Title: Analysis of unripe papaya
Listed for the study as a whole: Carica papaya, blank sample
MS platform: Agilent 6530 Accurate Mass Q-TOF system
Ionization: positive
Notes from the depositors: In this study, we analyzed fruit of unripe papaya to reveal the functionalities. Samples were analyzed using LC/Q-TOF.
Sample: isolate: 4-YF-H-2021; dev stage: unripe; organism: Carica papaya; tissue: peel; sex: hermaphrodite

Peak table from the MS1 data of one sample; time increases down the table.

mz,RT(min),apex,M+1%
156.970,2.22,1.1e3,-
128.071,2.23,1.6e3,-
143.960,2.23,1.3e3,-
89.940,2.23,1.3e3,-
154.998,2.23,1.2e3,-
271.085,2.23,2.1e3,-
99.927,2.23,1.7e3,-
98.012,2.23,1.4e3,-
109.945,2.23,1.4e3,-
147.072,2.24,2.2e3,-
186.964,2.25,1.4e3,-
117.936,2.25,2.1e3,-
121.139,2.26,1.5e3,-
959.964,2.27,1.6e3,-
99.968,2.27,1.4e3,-
167.092,2.27,2.1e3,-
112.958,2.27,1.9e3,-
109.945,2.27,1.2e3,-
116.975,2.28,1.3e3,-
263.084,2.29,1.7e3,-
159.967,2.29,1.6e3,-
124.962,2.29,1.3e3,-
172.974,2.29,1.3e3,-
125.963,2.30,1.2e3,-
277.102,2.30,1.2e3,-
130.967,2.30,3.0e3,-
186.961,2.30,1.8e3,-
300.128,2.30,1.7e3,-
232.045,2.30,1.5e3,-
142.052,2.31,1.2e3,-
175.069,2.32,2.0e3,-
139.967,2.32,1.8e3,-
143.960,2.32,1.7e3,-
156.970,2.32,1.3e3,-
189.122,2.33,2.4e3,-
445.092,2.33,1.3e3,-
284.097,2.33,2.8e3,-
136.063,2.33,1.5e3,-
263.130,2.34,2.8e3,-
70.958,2.34,1.4e3,-
130.086,2.34,1.3e3,-
158.042,2.35,1.5e3,-
177.037,2.35,1.2e3,-
111.983,2.35,2.3e3,-
186.967,2.35,1.4e3,-
291.128,2.35,1.2e3,-
176.091,2.36,2.9e3,-
157.966,2.36,2.5e3,-
159.973,2.36,1.4e3,-
189.989,2.37,2.7e3,-
142.965,2.37,3.0e3,-
154.967,2.37,1.9e3,-
100.936,2.37,1.5e3,-
244.118,2.37,1.2e3,-
250.127,2.37,2.4e3,-
143.964,2.37,1.3e3,-
114.980,2.38,1.9e3,-
131.938,2.38,1.3e3,-
189.991,2.39,2.5e3,-
266.122,2.40,2.0e3,-
130.089,2.40,1.8e3,-
99.925,2.40,1.4e3,-
238.091,2.40,1.6e3,-
192.083,2.40,1.3e3,-
139.971,2.41,1.8e3,-
106.050,2.42,1.2e3,-
231.977,2.42,2.2e3,-
112.961,2.42,1.5e3,-
233.953,2.43,2.7e3,-
122.054,2.43,2.3e3,-
266.124,2.43,2.0e3,-
130.051,2.43,1.4e3,-
143.961,2.44,1.3e3,-
231.974,2.44,2.9e3,-
246.991,2.44,2.7e3,-
139.976,2.44,2.9e3,-
286.924,2.44,2.1e3,-
204.989,2.44,1.5e3,-
233.951,2.45,3.0e3,-
230.976,2.45,2.3e3,-
130.092,2.45,2.3e3,-
130.049,2.45,1.7e3,-
112.958,2.45,1.5e3,-
324.969,2.45,1.2e3,-
167.973,2.45,2.5e3,-
227.978,2.45,1.5e3,-
188.947,2.46,1.2e3,-
250.122,2.47,1.2e3,-
169.973,2.47,1.1e3,-
293.008,2.47,3.0e3,-
309.129,2.48,1.3e3,-
219.100,2.48,1.6e3,-
147.076,2.48,1.3e3,-
183.968,2.49,1.6e3,-
502.115,2.49,2.9e3,-
266.121,2.49,1.8e3,-
959.965,2.49,1.6e3,-
126.961,2.49,1.5e3,-
210.096,2.51,1.7e3,-
157.996,2.51,2.8e3,-
232.977,2.51,1.2e3,-
146.091,2.52,1.8e3,-
247.128,2.52,1.7e3,-
99.929,2.52,1.4e3,-
233.949,2.53,2.9e3,-
114.979,2.53,1.8e3,-
284.098,2.53,1.4e3,-
130.047,2.53,1.2e3,-
147.076,2.53,1.2e3,-
352.123,2.54,1.6e3,-
116.975,2.54,1.3e3,-
109.945,2.54,1.3e3,-
233.952,2.55,2.4e3,-
156.971,2.56,1.5e3,-
159.969,2.56,1.4e3,-
200.001,2.57,1.9e3,-
88.932,2.58,2.7e3,-
186.963,2.59,2.0e3,-
139.975,2.59,1.7e3,-
100.939,2.59,1.4e3,-
131.930,2.59,1.2e3,-
352.124,2.59,1.6e3,-
89.940,2.59,1.1e3,-
114.981,2.60,2.0e3,-
233.951,2.60,1.3e3,-
278.571,2.61,1.7e3,-
126.966,2.62,1.4e3,-
99.927,2.63,1.8e3,-
112.958,2.63,2.7e3,-
184.984,2.64,1.2e3,-
139.970,2.64,1.9e3,-
125.963,2.65,1.2e3,-
114.982,2.66,2.1e3,-
218.137,2.66,1.3e3,-
116.976,2.66,1.3e3,-
218.141,2.67,1.2e3,-
77.502,2.67,1.2e3,-
102.055,2.67,1.8e3,-
156.972,2.68,1.7e3,-
143.960,2.68,1.7e3,-
232.980,2.69,1.8e3,-
70.958,2.69,1.5e3,-
186.959,2.69,2.4e3,-
117.935,2.69,2.3e3,-
172.973,2.69,1.5e3,-
159.971,2.69,1.3e3,-
76.040,2.69,1.3e3,-
100.934,2.70,1.6e3,-
226.073,2.73,1.8e3,-
314.084,2.74,1.8e3,-
330.060,2.74,1.7e3,-
172.975,2.74,1.4e3,-
130.050,2.74,2.1e3,-
142.049,2.75,1.9e3,-
175.108,2.75,1.5e3,-
126.965,2.75,1.4e3,-
200.000,2.75,2.3e3,-
208.064,2.75,1.2e3,-
154.999,2.76,1.2e3,-
142.963,2.76,2.5e3,-
172.975,2.76,1.8e3,-
156.969,2.76,1.8e3,-
330.057,2.77,1.7e3,-
307.584,2.78,2.3e3,-
100.938,2.78,1.5e3,-
312.111,2.79,1.3e3,-
159.969,2.79,1.7e3,-
142.048,2.79,1.4e3,-
131.930,2.80,1.4e3,-
87.925,2.80,2.4e3,-
694.141,2.81,1.2e3,-
142.053,2.82,1.3e3,-
251.068,2.83,1.3e3,-
308.089,2.84,1.2e3,-
150.058,2.84,2.2e3,-
125.965,2.84,1.1e3,-
186.960,2.85,2.1e3,-
129.969,2.85,1.3e3,-
959.964,2.86,1.9e3,-
99.927,2.86,1.3e3,-
100.938,2.86,1.4e3,-
186.960,2.87,2.0e3,-
469.137,2.88,1.6e3,-
156.972,2.88,1.3e3,-
142.053,2.88,1.3e3,-
351.175,2.88,1.4e3,-
229.154,2.89,2.3e3,-
152.058,2.90,1.2e3,-
345.137,2.90,3.0e3,-
304.060,2.90,2.5e3,-
200.053,2.90,1.6e3,-
219.133,2.90,1.5e3,-
249.994,2.90,1.3e3,-
446.149,2.91,1.9e3,-
124.962,2.91,1.5e3,-
113.035,2.91,1.2e3,-
428.166,2.91,2.7e3,-
284.102,2.91,1.2e3,-
190.106,2.91,1.2e3,-
123.045,2.91,2.9e3,-
